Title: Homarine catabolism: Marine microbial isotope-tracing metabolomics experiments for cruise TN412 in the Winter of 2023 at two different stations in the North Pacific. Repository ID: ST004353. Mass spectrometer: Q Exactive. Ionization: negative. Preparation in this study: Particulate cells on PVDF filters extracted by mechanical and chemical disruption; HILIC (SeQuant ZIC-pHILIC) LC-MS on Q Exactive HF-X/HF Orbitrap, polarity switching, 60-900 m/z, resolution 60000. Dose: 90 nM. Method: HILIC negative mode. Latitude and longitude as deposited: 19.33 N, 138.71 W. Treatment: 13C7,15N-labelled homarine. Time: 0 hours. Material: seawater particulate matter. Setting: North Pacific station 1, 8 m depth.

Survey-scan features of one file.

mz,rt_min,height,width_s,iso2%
82.953,4.82,2.3e5,11,-
114.935,4.82,9.0e4,8,-
473.283,4.82,6.3e4,85,-
311.169,4.82,5.2e4,31,-
194.906,4.82,4.4e4,15,-
239.113,4.82,4.0e4,97,-
61.027,4.84,7.7e4,19,-
82.040,4.84,2.6e4,5,-
85.028,4.87,1.6e5,201,-
123.765,4.87,2.6e4,12,-
72.992,4.88,4.2e4,14,-
80.916,4.88,3.6e4,9,-
72.008,4.90,3.9e4,6,-
172.957,4.90,2.6e4,6,-
228.070,4.91,4.9e4,24,-
134.894,4.91,2.8e4,6,-
114.935,4.93,7.3e4,6,-
144.975,4.94,3.9e4,5,-
117.018,4.94,2.6e4,15,-
249.098,4.96,5.6e4,15,-
170.996,4.96,5.2e4,25,-
211.278,4.96,4.2e4,19,-
227.202,4.96,4.0e4,27,-
214.081,4.97,1.6e5,60,-
114.935,4.99,9.2e4,6,-
61.017,5.00,6.2e4,6,-
141.001,5.02,1.0e5,21,-
115.039,5.02,1.0e5,46,-
226.948,5.02,3.4e4,13,-
101.982,5.04,4.3e4,49,-
155.001,5.05,6.5e4,14,-
122.967,5.08,1.5e5,118,-
249.046,5.08,2.9e4,19,-
123.720,5.08,2.5e4,7,-
114.935,5.10,9.2e4,22,-
222.970,5.11,4.1e4,26,-
300.980,5.13,4.8e4,26,-
83.035,5.13,3.2e4,5,-
151.039,5.14,3.7e4,44,-
313.910,5.14,3.0e4,13,-
61.115,5.16,1.9e5,12,-
87.008,5.17,7.8e4,34,-
82.040,5.17,5.3e4,7,-
80.916,5.17,3.3e4,13,-
226.944,5.17,2.7e4,11,-
103.039,5.19,1.2e5,33,-
61.027,5.19,7.6e4,13,-
377.983,5.20,4.1e4,66,-
61.017,5.22,9.4e4,11,-
283.630,5.22,3.7e4,6,-
94.029,5.23,3.6e4,10,-
311.169,5.25,4.4e4,29,-
61.027,5.27,5.9e4,12,-
400.868,5.28,2.6e4,8,-
107.035,5.30,1.3e5,5,-
132.056,5.30,6.8e4,6,-
63.991,5.30,4.7e4,22,-
157.012,5.30,3.4e4,17,-
239.107,5.30,2.6e4,18,-
74.990,5.31,6.9e4,17,-
273.917,5.31,3.9e4,33,-
123.765,5.31,2.9e4,4,-
61.005,5.33,5.2e4,26,-
248.901,5.33,2.7e4,11,-
79.956,5.34,4.2e4,22,-
101.023,5.34,3.2e4,16,-
82.960,5.34,2.9e4,7,-
207.945,5.36,3.8e4,11,-
61.010,5.36,3.6e4,13,-
90.970,5.36,2.9e4,10,-
144.975,5.37,3.2e4,17,-
214.081,5.39,1.6e5,35,-
148.025,5.39,4.2e4,7,-
129.055,5.39,4.0e4,37,-
172.957,5.40,3.9e4,17,-
221.154,5.42,4.0e4,35,-
123.764,5.43,2.6e4,10,-
61.004,5.48,8.3e4,9,-
114.935,5.50,8.1e4,9,-
61.998,5.51,1.1e5,50,-
61.027,5.51,6.7e4,12,-
212.876,5.51,3.6e4,17,-
115.003,5.51,3.3e4,10,-
80.916,5.53,3.7e4,10,-
211.278,5.54,4.4e4,5,-
206.163,5.56,3.1e4,13,-
94.992,5.57,2.3e4,6,-
283.630,5.59,3.7e4,23,-
207.066,5.60,1.3e5,23,-
227.202,5.60,3.4e4,6,-
400.868,5.60,3.1e4,9,-
163.076,5.62,3.3e4,11,-
157.012,5.63,3.5e4,27,-
172.957,5.68,4.5e4,15,-
68.013,5.69,4.4e4,16,-
273.917,5.69,3.1e4,7,-
272.019,5.71,4.8e4,29,-
61.009,5.71,4.1e4,9,-
300.980,5.71,3.9e4,11,-
148.025,5.71,2.6e4,14,-
151.039,5.73,3.7e4,11,-
212.876,5.73,3.6e4,11,-
61.017,5.77,8.2e4,17,-
114.935,5.77,8.0e4,13,-
138.019,5.77,7.8e4,113,-
112.985,5.77,5.8e4,22,-
357.062,5.77,4.2e4,17,-
88.039,5.77,2.9e4,14,-
228.070,5.77,2.8e4,6,-
72.992,5.79,5.0e4,91,-
90.970,5.79,4.1e4,26,-
211.278,5.82,3.5e4,25,-
61.036,5.83,9.2e4,75,-
65.013,5.83,7.3e4,6,-
123.055,5.83,4.9e4,6,-
65.997,5.83,4.8e4,6,-
400.868,5.83,3.1e4,8,-
211.882,5.86,4.6e4,12,-
227.202,5.86,4.6e4,13,-
146.024,5.86,4.3e4,7,-
188.905,5.86,3.7e4,6,-
214.081,5.88,1.6e5,17,-
311.169,5.88,4.6e4,29,-
226.943,5.88,3.0e4,18,-
144.975,5.89,2.5e4,8,-
300.980,5.91,5.9e4,26,-
80.916,5.92,3.7e4,15,-
129.055,5.92,3.3e4,15,-
206.163,5.94,3.3e4,15,-
107.035,5.97,1.6e5,5,-
91.029,5.97,1.6e5,5,-
92.024,5.97,1.3e5,6,-
82.040,5.97,1.1e5,4,-
132.056,5.97,1.1e5,13,-
121.028,5.97,9.5e4,103,-
61.027,5.97,8.3e4,24,-
120.056,5.97,6.8e4,5,-
82.029,5.97,6.0e4,14,-
68.013,5.97,5.0e4,12,-
150.067,5.97,4.9e4,12,-
95.975,5.97,3.0e4,5,-
184.007,5.99,6.4e4,16,-
157.012,5.99,4.3e4,11,-
115.003,5.99,4.1e4,24,-
61.998,6.02,8.8e4,7,-
207.945,6.02,4.9e4,30,-
129.018,6.03,4.9e4,19,-
86.024,6.06,7.2e4,73,-
209.949,6.06,5.5e4,6,-
214.081,6.08,1.7e5,24,-
62.984,6.08,1.2e5,16,-
61.027,6.08,7.2e4,7,-
273.077,6.08,6.7e4,12,-
311.169,6.08,4.3e4,6,-
161.913,6.09,9.6e4,10,-
171.138,6.09,5.3e4,35,-
473.283,6.09,5.2e4,15,-
283.638,6.09,4.8e4,423,-
61.010,6.11,5.0e4,7,-
61.037,6.11,3.9e4,8,-
252.930,6.12,5.1e4,13,-
251.032,6.12,4.9e4,18,-
115.920,6.12,4.0e4,9,-
61.002,6.14,2.2e5,4,-
152.038,6.14,6.6e4,19,-
211.278,6.15,4.0e4,29,-
61.027,6.17,4.9e4,7,-
61.017,6.18,5.6e4,22,-
157.011,6.18,3.6e4,8,-
148.025,6.18,3.1e4,6,-
239.140,6.20,7.0e4,167,-
207.945,6.20,4.4e4,15,-
72.008,6.20,3.8e4,10,-
91.039,6.22,9.0e4,22,-
212.132,6.22,4.7e4,110,-
251.032,6.23,4.8e4,6,-
101.023,6.23,4.0e4,52,-
148.112,6.25,4.2e4,41,-
227.202,6.25,3.5e4,8,-
114.935,6.26,7.5e4,22,-
61.002,6.28,1.8e5,6,-
129.055,6.28,4.2e4,17,-
146.024,6.29,4.6e4,53,-
283.630,6.29,4.1e4,51,-
144.975,6.29,3.5e4,27,-
61.998,6.31,9.6e4,9,-
114.935,6.32,7.4e4,15,-
68.013,6.32,3.1e4,9,-
239.113,6.34,3.1e4,25,-
123.765,6.35,3.3e4,16,-
61.027,6.37,7.0e4,18,-
172.007,6.37,7.0e4,16,-
251.032,6.37,3.1e4,5,-
136.040,6.37,3.0e4,13,-
214.081,6.38,1.4e5,17,-
212.876,6.38,3.1e4,27,-
129.018,6.38,2.9e4,10,-
221.155,6.40,3.7e4,10,-
207.066,6.41,8.5e4,18,-
111.019,6.44,5.8e4,51,-
355.188,6.44,2.5e4,8,-
273.918,6.46,2.9e4,7,-
148.112,6.48,4.5e4,47,-
157.012,6.48,3.3e4,6,-
226.940,6.51,2.6e4,9,-
101.980,6.52,5.0e4,35,-
81.045,6.52,2.8e4,6,-
107.043,6.54,3.6e4,14,-
109.040,6.58,1.8e5,4,-
94.992,6.58,4.5e4,23,-
123.765,6.58,2.8e4,19,-
114.935,6.60,6.0e4,6,-
334.897,6.64,4.5e4,13,-
107.035,6.66,1.6e5,6,-
91.029,6.66,1.2e5,7,-
235.121,6.66,9.9e4,253,-
82.040,6.66,9.0e4,16,-
145.051,6.66,7.9e4,6,-
68.013,6.66,6.1e4,11,-
105.045,6.66,5.3e4,10,-
82.029,6.66,4.9e4,19,-
61.027,6.67,6.3e4,13,-
207.945,6.67,3.2e4,9,-
132.056,6.69,9.9e4,6,-
123.055,6.69,3.9e4,22,-
129.055,6.69,2.8e4,6,-
238.128,6.71,5.2e4,54,-
96.969,6.71,2.3e4,6,-
80.916,6.72,4.3e4,32,-
228.070,6.72,4.0e4,16,-
283.630,6.72,4.0e4,50,-
226.940,6.72,3.7e4,7,-
78.918,6.72,3.4e4,5,-
300.980,6.72,2.9e4,23,-
417.976,6.72,2.3e4,8,-
123.720,6.72,2.2e4,14,-
61.017,6.74,7.1e4,8,-
221.155,6.74,2.7e4,18,-
148.025,6.74,2.5e4,6,-
117.018,6.75,2.9e4,13,-
115.003,6.81,3.8e4,26,-
116.933,6.83,4.4e4,59,-
239.113,6.83,3.2e4,25,-
61.027,6.86,6.5e4,26,-
129.055,6.88,3.5e4,15,-
148.025,6.89,3.6e4,16,-
334.897,6.91,3.9e4,30,-
65.013,6.92,6.9e4,7,-
82.040,6.92,5.5e4,7,-
92.024,6.92,4.7e4,7,-
79.956,6.92,3.8e4,10,-
273.918,6.92,2.5e4,9,-
114.935,6.94,7.9e4,5,-
99.019,6.94,3.4e4,18,-
206.163,6.94,2.4e4,9,-
251.032,6.95,5.5e4,16,-
119.034,6.95,2.2e4,9,-
204.913,6.97,2.3e4,4,-
96.984,6.97,2.3e4,11,-
151.039,6.98,4.2e4,85,-
356.997,6.98,3.7e4,15,-
300.980,7.01,2.6e4,6,-
114.935,7.03,8.2e4,8,-
78.966,7.03,2.8e4,11,-
72.992,7.06,3.8e4,6,-
144.975,7.09,3.7e4,28,-
141.001,7.11,9.1e4,24,-
157.012,7.12,4.3e4,8,-
114.935,7.17,7.4e4,11,-
135.970,7.17,6.5e4,40,-
63.991,7.17,4.5e4,26,-
221.155,7.17,4.0e4,6,-
179.958,7.17,3.5e4,17,-
116.933,7.18,2.3e4,7,-
112.998,7.20,3.1e4,6,-
106.040,7.23,2.4e5,12,-
61.027,7.23,7.4e4,29,-
107.035,7.23,5.2e4,11,-
80.916,7.24,4.0e4,25,-
78.918,7.24,3.1e4,21,-
93.018,7.24,2.7e4,6,-
148.112,7.26,4.9e4,78,-
216.934,7.26,3.1e4,8,-
139.937,7.27,4.4e4,24,-
560.876,7.27,2.9e4,17,-
211.278,7.29,4.4e4,53,-
212.018,7.29,4.2e4,6,-
157.012,7.31,3.5e4,6,-
134.972,7.31,2.3e4,9,-
212.133,7.34,4.7e4,24,-
79.956,7.37,6.3e4,28,-
239.113,7.38,3.0e4,59,-
171.138,7.40,3.6e4,24,-
334.897,7.41,3.5e4,39,-
61.011,7.43,4.7e4,15,-
90.027,7.44,7.2e4,25,-
222.970,7.46,3.0e4,11,-
154.087,7.47,3.0e4,10,-
123.764,7.47,3.0e4,28,-
86.024,7.50,3.6e4,22,-
141.001,7.52,9.4e4,21,-
61.027,7.52,8.3e4,12,-
101.023,7.52,4.7e4,80,-
123.901,7.52,3.4e4,31,-
78.918,7.54,3.2e4,9,-
95.975,7.54,2.4e4,6,-
114.935,7.55,5.2e4,6,-
116.934,7.57,3.4e4,14,-
212.876,7.61,3.8e4,9,-
128.034,7.61,3.6e4,7,-
114.935,7.63,4.1e4,10,-
107.035,7.64,1.1e5,13,-
154.087,7.66,3.8e4,18,-
222.915,7.66,3.3e4,11,-
163.061,7.66,3.1e4,10,-
207.945,7.67,2.6e4,6,-
377.983,7.69,6.1e4,43,-
155.082,7.69,3.2e4,7,-
61.002,7.70,1.0e5,8,-
180.052,7.70,3.5e4,8,-
184.938,7.70,2.9e4,32,-
114.935,7.73,6.4e4,12,-
139.937,7.73,3.9e4,20,-
91.029,7.77,7.6e4,10,-
123.764,7.77,2.4e4,7,-
130.086,7.78,3.9e4,8,-
222.970,7.78,2.8e4,18,-
216.934,7.80,3.8e4,26,-
188.939,7.81,1.4e5,185,-
61.011,7.81,4.4e4,10,-
199.170,7.81,3.6e4,49,-
96.969,7.81,2.3e4,23,-
204.913,7.83,2.9e4,11,-
110.969,7.84,2.2e4,9,-
355.099,7.86,3.9e4,11,-
128.034,7.86,3.2e4,15,-
171.138,7.87,3.7e4,30,-
336.328,7.87,3.6e4,31,-
214.081,7.89,1.3e5,10,-
151.039,7.89,2.5e4,7,-
148.025,7.90,2.7e4,7,-
63.991,7.92,3.3e4,12,-
61.017,7.93,8.9e4,12,-
141.001,7.98,9.7e4,11,-
116.933,7.98,4.0e4,18,-
249.047,7.98,2.8e4,7,-
210.059,8.00,1.8e5,11,-
96.959,8.00,8.3e4,5,-
61.027,8.00,7.9e4,18,-
119.034,8.00,4.5e4,14,-
114.935,8.03,5.9e4,9,-
112.998,8.03,4.6e4,20,-
82.960,8.03,3.4e4,8,-
300.979,8.03,3.0e4,9,-
123.764,8.03,3.0e4,38,-
103.998,8.04,1.0e5,100,-
86.024,8.04,6.8e4,31,-
250.037,8.04,5.4e4,150,-
214.080,8.06,1.7e5,213,-
116.071,8.06,7.9e4,15,-
212.876,8.06,4.4e4,91,-
283.630,8.06,4.0e4,24,-
473.284,8.06,3.7e4,11,-
102.055,8.07,1.1e5,98,-
178.072,8.07,7.8e4,13,-
211.278,8.07,4.4e4,34,-
169.098,8.10,1.8e5,186,-
61.004,8.10,5.3e4,20,-
163.061,8.10,3.5e4,7,-
238.128,8.10,3.2e4,14,-
129.055,8.12,2.8e4,10,-
109.040,8.13,1.9e5,8,-
107.035,8.13,1.6e5,4,-
65.013,8.13,8.2e4,12,-
72.992,8.13,5.1e4,49,-
171.138,8.13,3.6e4,22,-
72.008,8.13,3.3e4,11,-
134.035,8.13,3.1e4,11,-
251.032,8.13,2.6e4,9,-
216.934,8.16,3.7e4,12,-
138.019,8.18,6.2e4,70,-
115.003,8.18,4.3e4,84,-
154.087,8.18,3.3e4,9,-
61.027,8.19,7.2e4,14,-
222.915,8.21,2.9e4,4,-
114.935,8.24,4.6e4,9,-
473.283,8.24,3.7e4,6,-
204.913,8.24,3.3e4,16,-
111.936,8.24,2.8e4,10,-
82.040,8.27,6.5e4,12,-
96.008,8.27,2.9e4,14,-
92.049,8.29,1.1e5,48,-
61.010,8.29,5.3e4,14,-
157.011,8.29,5.0e4,15,-
184.938,8.29,5.0e4,25,-
136.948,8.29,4.1e4,19,-
68.013,8.29,3.6e4,10,-
212.132,8.30,4.8e4,72,-
82.029,8.30,4.0e4,15,-
194.939,8.30,3.4e4,7,-
